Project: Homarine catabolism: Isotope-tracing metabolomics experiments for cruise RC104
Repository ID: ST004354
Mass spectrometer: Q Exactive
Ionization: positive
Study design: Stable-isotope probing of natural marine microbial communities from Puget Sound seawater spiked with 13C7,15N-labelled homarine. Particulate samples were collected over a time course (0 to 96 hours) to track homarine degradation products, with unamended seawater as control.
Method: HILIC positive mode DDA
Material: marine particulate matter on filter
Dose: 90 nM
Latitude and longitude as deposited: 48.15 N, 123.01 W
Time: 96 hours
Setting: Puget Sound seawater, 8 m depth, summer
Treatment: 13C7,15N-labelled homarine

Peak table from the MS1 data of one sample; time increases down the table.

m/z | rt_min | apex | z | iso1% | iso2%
180.0730 | 11.30 | 7.5e4 | - | - | -
246.1103 | 11.30 | 3.0e4 | - | - | -
117.9906 | 11.30 | 1.8e4 | - | - | -
307.9038 | 11.30 | 1.4e4 | - | - | -
187.9776 | 11.30 | 1.3e4 | - | - | -
226.1588 | 11.30 | 1.1e4 | - | - | -
115.1232 | 11.32 | 6.6e4 | - | - | -
174.9879 | 11.32 | 4.8e4 | - | - | -
117.9547 | 11.32 | 4.0e4 | - | - | -
199.0138 | 11.32 | 3.8e4 | - | - | -
252.9036 | 11.32 | 3.1e4 | - | - | -
263.9322 | 11.32 | 3.0e4 | - | - | -
292.9270 | 11.32 | 2.2e4 | - | - | -
187.9841 | 11.32 | 2.1e4 | - | - | -
383.8519 | 11.32 | 2.0e4 | - | - | -
74.0329 | 11.32 | 1.8e4 | - | - | -
186.9645 | 11.32 | 1.7e4 | - | - | -
279.9498 | 11.32 | 1.5e4 | - | - | -
711.5679 | 11.32 | 1.3e4 | - | - | -
174.9945 | 11.34 | 7.0e4 | - | - | -
291.9329 | 11.34 | 4.4e4 | - | - | -
294.0167 | 11.34 | 3.5e4 | - | - | -
292.0196 | 11.34 | 3.3e4 | - | - | -
250.1284 | 11.34 | 3.3e4 | - | - | -
83.5364 | 11.34 | 1.7e4 | - | - | -
188.9682 | 11.34 | 1.7e4 | - | - | -
288.9404 | 11.34 | 1.3e4 | - | - | -
361.5053 | 11.34 | 1.3e4 | - | - | -
171.0104 | 11.34 | 1.0e4 | - | - | -
84.0574 | 11.36 | 1.6e4 | - | - | -
305.9002 | 11.36 | 1.6e4 | - | - | -
212.0738 | 11.36 | 1.5e4 | - | - | -
242.1150 | 11.36 | 1.3e4 | - | - | -
277.9526 | 11.39 | 2.8e4 | - | - | -
313.8825 | 11.39 | 2.3e4 | - | - | -
160.9768 | 11.39 | 1.5e4 | - | - | -
180.0865 | 11.39 | 1.4e4 | - | - | -
159.0303 | 11.39 | 1.3e4 | - | - | -
293.9236 | 11.41 | 3.4e4 | - | - | -
267.9264 | 11.41 | 2.8e4 | - | - | -
60.0815 | 11.41 | 2.4e4 | - | - | -
130.9802 | 11.41 | 1.5e4 | - | - | -
103.8330 | 11.41 | 1.5e4 | - | - | -
318.0531 | 11.43 | 4.1e4 | - | - | -
100.1124 | 11.43 | 3.7e4 | - | - | -
600.0197 | 11.43 | 3.3e4 | - | - | -
403.1932 | 11.43 | 2.2e4 | - | - | -
299.9088 | 11.43 | 2.0e4 | - | - | -
191.0247 | 11.43 | 1.8e4 | - | - | -
483.0605 | 11.43 | 1.6e4 | - | - | -
303.9095 | 11.43 | 1.5e4 | - | - | -
197.0038 | 11.43 | 1.1e4 | - | - | -
170.9576 | 11.45 | 7.9e4 | - | - | -
259.1073 | 11.45 | 6.1e4 | - | - | -
218.1386 | 11.45 | 5.9e4 | - | - | -
198.0971 | 11.45 | 5.4e4 | - | - | -
293.9300 | 11.45 | 4.9e4 | - | - | -
189.0275 | 11.45 | 4.5e4 | - | - | -
184.0732 | 11.45 | 4.0e4 | - | - | -
301.9058 | 11.45 | 4.0e4 | - | - | -
245.1067 | 11.45 | 3.7e4 | - | - | -
183.1604 | 11.45 | 2.7e4 | - | - | -
174.0105 | 11.45 | 2.5e4 | - | - | -
213.9811 | 11.45 | 1.9e4 | - | - | -
124.9999 | 11.45 | 1.9e4 | - | - | -
230.0787 | 11.45 | 1.4e4 | - | - | -
220.1178 | 11.47 | 2.8e4 | - | - | -
176.9915 | 11.47 | 2.4e4 | - | - | -
295.9273 | 11.47 | 2.3e4 | - | - | -
201.0109 | 11.47 | 1.7e4 | - | - | -
294.8847 | 11.47 | 1.7e4 | - | - | -
131.0815 | 11.47 | 1.4e4 | - | - | -
74.5311 | 11.47 | 1.3e4 | - | - | -
172.9547 | 11.47 | 1.2e4 | - | - | -
86.0970 | 11.49 | 4.0e4 | - | - | -
160.0177 | 11.49 | 3.8e4 | - | - | -
265.9293 | 11.49 | 3.6e4 | - | - | -
74.0607 | 11.49 | 2.7e4 | - | - | -
218.9601 | 11.49 | 2.7e4 | - | - | -
305.9067 | 11.49 | 2.5e4 | - | - | -
279.9032 | 11.49 | 2.2e4 | - | - | -
315.8797 | 11.49 | 2.2e4 | - | - | -
224.9943 | 11.49 | 1.9e4 | - | - | -
254.9008 | 11.49 | 1.8e4 | - | - | -
153.9864 | 11.49 | 1.7e4 | - | - | -
98.9846 | 11.49 | 1.6e4 | - | - | -
527.2106 | 11.49 | 1.4e4 | - | - | -
183.0301 | 11.49 | 1.4e4 | - | - | -
177.0546 | 11.49 | 1.2e4 | - | - | -
198.9650 | 11.51 | 4.0e4 | - | - | -
95.0493 | 11.51 | 3.1e4 | - | - | -
250.9065 | 11.51 | 3.0e4 | - | - | -
202.0406 | 11.51 | 2.2e4 | - | - | -
277.9059 | 11.51 | 2.0e4 | - | - | -
160.0734 | 11.51 | 2.0e4 | - | - | -
236.9261 | 11.51 | 1.5e4 | - | - | -
101.9773 | 11.51 | 1.3e4 | - | - | -
284.1062 | 11.51 | 1.3e4 | - | - | -
257.9894 | 11.53 | 5.2e4 | - | - | -
259.9865 | 11.53 | 4.9e4 | - | - | -
131.1179 | 11.53 | 4.6e4 | - | - | -
280.0430 | 11.53 | 3.5e4 | - | - | -
175.0712 | 11.53 | 3.2e4 | - | - | -
99.9802 | 11.53 | 3.2e4 | - | - | -
164.1281 | 11.53 | 2.7e4 | - | - | -
216.9629 | 11.53 | 2.4e4 | - | - | -
287.9998 | 11.53 | 1.9e4 | - | - | -
262.9500 | 11.53 | 1.6e4 | - | - | -
242.0204 | 11.56 | 4.0e4 | - | - | -
242.9867 | 11.56 | 3.5e4 | - | - | -
286.9764 | 11.56 | 3.3e4 | - | - | -
216.9715 | 11.56 | 3.2e4 | - | - | -
140.0035 | 11.56 | 2.4e4 | - | - | -
288.9736 | 11.56 | 2.2e4 | - | - | -
258.9897 | 11.56 | 2.2e4 | - | - | -
241.0238 | 11.56 | 1.9e4 | - | - | -
232.9404 | 11.56 | 1.9e4 | - | - | -
234.9376 | 11.56 | 1.9e4 | - | - | -
244.9839 | 11.56 | 1.8e4 | - | - | -
260.9526 | 11.56 | 1.6e4 | - | - | -
217.0074 | 11.56 | 1.6e4 | - | - | -
332.0750 | 11.56 | 1.1e4 | - | - | -
214.9744 | 11.58 | 7.8e4 | - | - | -
117.1137 | 11.58 | 3.9e4 | - | - | -
206.1022 | 11.58 | 3.6e4 | - | - | -
133.0738 | 11.58 | 2.3e4 | - | - | -
131.0339 | 11.58 | 1.8e4 | - | - | -
91.0527 | 11.58 | 1.6e4 | - | - | -
296.0463 | 11.58 | 1.4e4 | - | - | -
98.0717 | 11.58 | 8.7e3 | - | - | -
153.0900 | 11.60 | 5.1e4 | - | - | -
151.0352 | 11.60 | 3.9e4 | - | - | -
321.1057 | 11.60 | 3.9e4 | - | - | -
73.0767 | 11.60 | 3.6e4 | - | - | -
132.0655 | 11.60 | 3.1e4 | - | - | -
252.0677 | 11.60 | 2.0e4 | - | - | -
235.1039 | 11.60 | 1.9e4 | - | - | -
390.0364 | 11.60 | 1.2e4 | - | - | -
186.0430 | 11.60 | 1.2e4 | - | - | -
60.0581 | 11.62 | 5.5e4 | - | - | -
189.0178 | 11.62 | 4.7e4 | - | - | -
143.0188 | 11.62 | 3.4e4 | - | - | -
143.0550 | 11.62 | 2.5e4 | - | - | -
144.0517 | 11.62 | 2.5e4 | - | - | -
203.0399 | 11.62 | 2.4e4 | - | - | -
142.0019 | 11.62 | 2.1e4 | - | - | -
127.0187 | 11.62 | 1.9e4 | - | - | -
108.0117 | 11.62 | 1.2e4 | - | - | -
500.9477 | 11.62 | 1.2e4 | - | - | -
228.2320 | 11.62 | 1.1e4 | - | - | -
301.1392 | 11.62 | 8.7e3 | - | - | -
130.0471 | 11.65 | 7.9e4 | - | - | -
140.0042 | 11.65 | 6.8e4 | - | - | -
158.0148 | 11.65 | 5.3e4 | - | - | -
204.1230 | 11.65 | 4.1e4 | - | - | -
303.1184 | 11.65 | 3.1e4 | - | - | -
198.0110 | 11.65 | 2.9e4 | - | - | -
246.0218 | 11.65 | 2.7e4 | - | - | -
210.0471 | 11.65 | 2.3e4 | - | - | -
398.9673 | 11.65 | 2.2e4 | - | - | -
542.9398 | 11.65 | 2.0e4 | - | - | -
376.0142 | 11.65 | 1.8e4 | - | - | -
544.9373 | 11.65 | 1.7e4 | - | - | -
279.1589 | 11.65 | 1.3e4 | - | - | -
354.9773 | 11.65 | 1.1e4 | - | - | -
274.2738 | 11.65 | 1.0e4 | - | - | -
153.0506 | 11.65 | 9.2e3 | - | - | -
240.0221 | 11.67 | 7.4e4 | - | - | -
102.0222 | 11.67 | 5.5e4 | - | - | -
437.9965 | 11.67 | 5.3e4 | 1 | 40 | -
288.0347 | 11.67 | 3.2e4 | - | - | -
414.9804 | 11.67 | 2.7e4 | - | - | -
185.0259 | 11.67 | 2.7e4 | - | - | -
168.0253 | 11.67 | 2.6e4 | - | - | -
158.1651 | 11.67 | 1.6e4 | - | - | -
304.0122 | 11.67 | 1.4e4 | - | - | -
113.0712 | 11.67 | 1.3e4 | - | - | -
560.2083 | 11.69 | 5.4e4 | 1 | 28 | -
202.1073 | 11.69 | 4.3e4 | - | - | -
271.0078 | 11.69 | 4.0e4 | - | - | -
328.9775 | 11.69 | 3.9e4 | - | - | -
224.0365 | 11.69 | 2.6e4 | - | - | -
352.9799 | 11.69 | 2.3e4 | - | - | -
179.0538 | 11.69 | 2.1e4 | - | - | -
142.0480 | 11.69 | 2.0e4 | - | - | -
215.0889 | 11.69 | 2.0e4 | - | - | -
647.8832 | 11.69 | 1.9e4 | - | - | -
123.0654 | 11.69 | 1.5e4 | - | - | -
502.9145 | 11.69 | 1.5e4 | - | - | -
127.0203 | 11.69 | 1.5e4 | - | - | -
247.9603 | 11.69 | 1.2e4 | - | - | -
216.1229 | 11.69 | 1.2e4 | - | - | -
454.9604 | 11.69 | 1.2e4 | - | - | -
162.9844 | 11.69 | 1.0e4 | - | - | -
217.1294 | 11.69 | 1.0e4 | - | - | -
345.9415 | 11.69 | 9.8e3 | - | - | -
240.9980 | 11.71 | 5.0e4 | - | - | -
95.0496 | 11.71 | 2.5e4 | - | - | -
334.1260 | 11.71 | 2.4e4 | - | - | -
125.0469 | 11.71 | 2.1e4 | - | - | -
